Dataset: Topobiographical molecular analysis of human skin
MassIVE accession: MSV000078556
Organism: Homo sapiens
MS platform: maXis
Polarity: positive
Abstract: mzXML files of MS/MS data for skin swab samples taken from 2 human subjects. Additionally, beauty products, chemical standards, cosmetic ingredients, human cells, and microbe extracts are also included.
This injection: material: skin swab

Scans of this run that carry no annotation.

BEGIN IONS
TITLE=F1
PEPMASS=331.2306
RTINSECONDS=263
149.0576 100
105.0324 26
150.0605 17
277.2101 11
106.0360 9
311.2194 8
139.1107 8
295.1866 7
211.1370 7
295.2261 6
296.0435 6
254.1139 6
217.0744 5
109.0980 5
149.0967 5
173.0448 5
175.0935 5
293.2104 5
135.0728 5
146.1079 5
202.0700 5
133.0975 5
END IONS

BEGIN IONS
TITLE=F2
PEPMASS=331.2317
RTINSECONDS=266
149.0572 100
105.0314 22
167.1046 11
150.0603 11
295.1889 8
293.2088 7
111.1153 7
106.0385 6
257.1877 6
275.1913 6
211.1572 6
136.0827 5
175.0593 5
221.0794 5
247.0767 5
256.1495 5
269.0648 5
279.1965 5
310.6798 5
179.0858 5
277.2185 5
312.2588 5
END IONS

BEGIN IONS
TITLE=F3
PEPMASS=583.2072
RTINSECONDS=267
581.3528 100
267.1499 97
365.1288 89
411.1657 87
93.0675 79
237.1500 71
561.5409 71
338.0993 66
341.0706 66
431.1776 66
551.3079 66
555.2736 66
95.0448 63
541.2106 63
549.3676 63
117.0716 61
128.0655 61
139.1115 61
247.0799 61
360.0121 61
469.1506 61
503.1896 61
END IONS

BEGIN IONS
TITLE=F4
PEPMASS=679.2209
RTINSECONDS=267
365.1338 100
337.1013 88
366.1352 33
338.1076 21
337.2014 8
677.3726 8
349.1979 8
565.1272 7
643.3490 7
149.0962 6
221.1474 6
335.2185 6
494.2343 6
645.8880 6
596.6884 5
109.1001 5
121.0326 5
251.1498 5
601.7693 5
223.1446 5
299.1853 5
421.2348 5
END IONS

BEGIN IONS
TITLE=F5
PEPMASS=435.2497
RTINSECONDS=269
433.2495 100
415.2374 34
119.0850 29
395.1644 28
267.1343 27
202.1095 25
258.1132 25
122.0649 24
253.1133 23
280.1539 23
107.0826 22
150.0586 22
342.1765 22
163.0384 21
227.1239 21
242.1172 21
341.2320 21
406.2057 21
171.0992 20
410.0656 20
417.2642 20
423.1483 20
END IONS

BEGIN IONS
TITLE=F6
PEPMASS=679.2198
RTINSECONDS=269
365.1326 100
337.1015 51
366.1379 29
338.1020 8
435.2671 6
149.0593 5
123.0774 5
359.7026 5
677.4200 5
303.6724 4
248.1372 4
500.8106 4
522.2811 4
485.1140 4
614.1172 4
244.1757 4
283.0754 4
365.4227 4
365.8751 4
651.5591 4
197.0790 4
272.0931 4
END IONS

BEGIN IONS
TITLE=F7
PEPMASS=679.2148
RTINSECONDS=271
365.1338 100
337.1020 64
366.1383 24
338.1057 11
367.1339 5
105.0331 5
587.8241 5
432.7600 5
635.8367 5
367.1807 4
623.1667 4
143.1026 4
163.0756 4
207.1157 4
259.1716 4
293.1803 4
530.2170 4
126.0709 4
133.1011 4
249.1153 4
341.0558 4
413.2524 4
END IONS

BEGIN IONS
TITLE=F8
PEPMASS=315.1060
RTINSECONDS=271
149.0574 100
105.0311 43
150.0609 13
177.0835 11
106.0340 7
163.0743 7
313.1602 7
295.2258 6
166.0784 5
201.0932 5
269.0126 5
123.0422 5
149.0811 5
188.0715 5
243.1671 5
253.1512 5
279.0270 5
241.0665 4
241.1468 4
201.0368 4
313.2079 4
153.1233 4
END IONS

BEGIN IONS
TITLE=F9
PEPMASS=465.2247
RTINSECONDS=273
149.0221 100
149.0576 95
105.0354 87
447.2307 87
381.2488 82
191.0387 76
193.0852 76
193.1163 76
241.1497 74
124.9972 71
183.0924 71
295.2298 71
463.2635 71
463.2975 71
139.1138 68
249.1310 68
277.1538 68
415.3203 68
307.0459 66
395.2928 66
149.0908 63
253.2082 63
END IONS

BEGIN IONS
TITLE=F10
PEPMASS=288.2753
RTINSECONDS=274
241.2363 100
113.0593 58
286.2910 36
184.0659 24
106.0818 23
271.1953 22
194.0706 21
252.1368 21
274.1434 21
183.0989 18
191.1211 18
242.1203 17
127.1101 17
133.0952 17
227.1270 17
200.1273 16
221.0645 16
128.1082 15
271.2607 15
242.2418 14
240.2430 13
201.1064 12
END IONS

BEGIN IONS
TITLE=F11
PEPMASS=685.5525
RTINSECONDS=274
240.2289 100
343.2923 61
241.2335 24
344.2938 18
215.1511 9
365.2783 8
184.1064 7
399.2501 7
171.1044 7
504.2870 7
572.3433 7
652.3816 7
283.1502 6
356.1143 6
430.0634 6
524.7012 6
192.8235 6
271.1756 6
590.6860 6
601.8568 6
242.2334 6
251.0016 6
END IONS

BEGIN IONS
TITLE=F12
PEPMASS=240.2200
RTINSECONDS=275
163.0743 100
105.0318 46
183.1720 27
164.0758 25
162.0448 13
181.0921 13
151.0930 12
168.9889 12
206.9173 12
121.0960 12
178.9980 12
165.1701 11
123.0422 11
140.1075 11
162.9749 11
221.1504 11
END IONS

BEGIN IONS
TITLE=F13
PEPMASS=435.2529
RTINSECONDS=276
399.2356 100
433.2507 59
400.2385 40
229.1393 37
189.1133 36
227.1241 36
382.2084 32
340.1166 31
418.2648 31
365.1340 30
383.2897 30
318.8524 29
376.2151 29
119.0872 27
157.0824 27
244.0981 27
273.1765 27
337.1093 27
193.0859 26
279.1068 26
336.2556 26
374.2318 26
END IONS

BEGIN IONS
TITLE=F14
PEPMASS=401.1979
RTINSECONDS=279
201.1102 100
111.0419 55
399.2289 28
227.1266 26
273.1646 16
129.0537 13
183.1000 13
265.1137 13
255.1591 11
399.3073 11
313.1552 11
228.1366 10
345.2358 10
101.0974 9
145.0619 9
221.1591 9
101.0574 9
105.0637 9
224.0751 9
362.1048 9
123.0775 9
163.0816 9
END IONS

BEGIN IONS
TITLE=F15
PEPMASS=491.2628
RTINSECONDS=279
273.1671 100
401.2152 93
473.2713 62
201.1107 22
402.2189 19
274.1703 18
111.0430 16
474.2765 13
129.0528 7
101.0585 7
403.2219 4
112.0433 3
END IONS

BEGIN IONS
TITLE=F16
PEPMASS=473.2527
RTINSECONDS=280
401.2117 100
402.2168 28
201.1113 25
255.1557 25
101.0557 21
111.0422 20
202.1116 13
273.1685 13
129.0528 11
183.0993 9
149.0901 9
262.1105 8
349.1107 7
387.2114 7
269.0811 7
413.6729 7
180.0876 7
298.1578 7
201.1541 6
227.0611 6
249.1875 6
303.1253 6
END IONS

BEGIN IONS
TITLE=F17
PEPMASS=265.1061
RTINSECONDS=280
229.0899 100
203.0163 98
165.0347 65
248.1310 63
213.0972 57
223.0762 57
109.1000 54
174.0739 54
202.0698 54
119.0807 52
93.0656 50
123.0091 50
208.1116 50
221.0315 50
123.1105 48
153.1971 48
185.0043 48
247.1252 48
248.1685 48
249.1812 48
133.0475 46
165.1267 46
END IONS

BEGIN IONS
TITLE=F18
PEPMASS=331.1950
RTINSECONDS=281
149.0584 100
105.0324 24
150.0626 12
125.0928 11
109.0668 9
143.1074 9
189.1080 8
151.0612 8
171.0969 8
279.1931 7
313.1939 7
187.1115 7
295.1854 7
97.1017 6
107.0839 5
253.0734 5
167.0986 5
176.9841 5
280.1993 5
102.0833 5
172.1045 5
181.1230 5
END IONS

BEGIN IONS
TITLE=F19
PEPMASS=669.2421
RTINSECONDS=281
183.1111 100
129.0695 92
329.1623 90
666.3818 80
323.1732 73
227.1599 70
667.3285 70
530.8032 68
602.7302 68
105.0698 65
215.0928 65
165.1267 62
169.1026 62
290.9751 62
395.2097 62
456.5498 62
118.0675 60
143.0908 60
167.0689 60
258.1005 60
347.1779 60
351.1360 60
END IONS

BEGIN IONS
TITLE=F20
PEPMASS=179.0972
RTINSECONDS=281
161.0954 100
123.0424 93
105.0312 20
117.0682 17
124.0444 17
97.9892 13
162.0962 12
139.0143 11
103.0563 10
89.0615 9
101.9508 8
159.1173 8
100.0964 8
167.0458 8
167.9850 8
118.0743 7
119.0758 7
125.0461 7
107.0868 7
115.0526 7
134.9642 7
138.0419 7
END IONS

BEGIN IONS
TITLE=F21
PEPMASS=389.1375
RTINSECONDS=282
149.0222 100
251.0403 95
105.0402 79
223.0793 76
283.0867 64
139.1092 59
143.0147 59
251.0993 59
294.1548 59
106.0339 57
153.0692 57
170.0217 57
215.1279 57
244.0702 55
260.1166 55
233.0377 52
352.2531 52
116.0563 50
135.0797 50
230.0970 50
275.2044 50
197.1376 48
END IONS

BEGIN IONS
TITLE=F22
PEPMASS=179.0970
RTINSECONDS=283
123.0418 100
161.0935 68
115.0514 28
105.0310 19
162.0999 19
177.0889 17
106.0348 16
118.0747 16
124.0492 16
139.0180 15
111.0902 13
135.0590 11
163.1096 11
167.0741 11
117.0684 10
129.0179 10
166.9816 9
113.9644 9
119.0764 9
141.0552 9
105.0673 8
146.0719 8
END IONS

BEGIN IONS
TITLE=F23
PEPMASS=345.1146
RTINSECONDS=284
163.0735 100
105.0309 33
164.0754 13
177.0893 11
240.2290 9
217.0753 4
106.0343 4
343.1927 3
END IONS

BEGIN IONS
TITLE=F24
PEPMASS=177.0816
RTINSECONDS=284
105.0319 100
123.0424 39
106.0342 18
129.0144 5
175.1096 5
104.0391 5
141.0953 5
106.9873 4
149.0205 4
151.0710 4
159.0746 4
174.9672 4
110.9749 4
166.0554 4
END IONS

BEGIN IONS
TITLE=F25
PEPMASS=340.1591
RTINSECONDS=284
177.0891 100
105.0317 27
178.0918 15
201.1095 15
163.0726 5
END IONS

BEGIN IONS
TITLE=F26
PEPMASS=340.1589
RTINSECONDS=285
177.0895 100
163.0736 16
105.0317 15
201.1096 12
178.0921 10
338.1046 4
END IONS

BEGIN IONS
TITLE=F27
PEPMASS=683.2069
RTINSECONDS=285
365.1337 100
345.1308 62
366.1371 27
337.1001 27
338.1049 25
361.0865 21
379.1042 20
258.0750 15
239.0569 14
367.1381 14
203.0179 14
323.1431 13
346.1321 12
178.9997 12
681.3907 11
238.1430 10
92.9832 10
105.0311 10
139.0037 10
143.1051 10
364.1887 10
141.0161 9
END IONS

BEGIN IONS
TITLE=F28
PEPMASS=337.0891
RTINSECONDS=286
177.0889 100
335.2146 54
201.1108 26
105.0297 25
335.1791 22
105.0718 18
123.0424 18
207.0546 17
209.1512 17
178.0815 16
294.2127 16
162.0726 15
166.0733 15
179.0592 15
200.0993 15
240.0305 15
121.0960 14
293.2076 14
151.1174 13
235.1305 13
266.0307 13
285.1913 13
END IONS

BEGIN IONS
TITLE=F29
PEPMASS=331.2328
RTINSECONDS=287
149.0577 100
105.0314 14
150.0612 9
313.1728 6
295.2231 6
257.1311 6
236.0870 5
277.2139 5
276.8659 5
106.0370 4
207.1605 4
111.1216 4
157.1023 4
194.1704 4
297.2487 4
141.1213 4
150.0367 4
267.0856 4
294.2110 4
296.2228 4
178.9873 4
187.1402 4
END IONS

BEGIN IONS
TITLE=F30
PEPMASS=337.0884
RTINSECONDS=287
335.2157 100
177.0886 24
161.0945 13
189.1008 13
299.0957 13
334.2085 12
290.1447 12
293.2108 12
335.0935 12
104.0614 11
139.1701 11
185.1356 11
203.0631 11
209.1108 11
149.0762 11
201.0946 11
105.0310 11
107.0702 11
134.0326 11
305.1813 11
205.1935 10
230.0245 10
END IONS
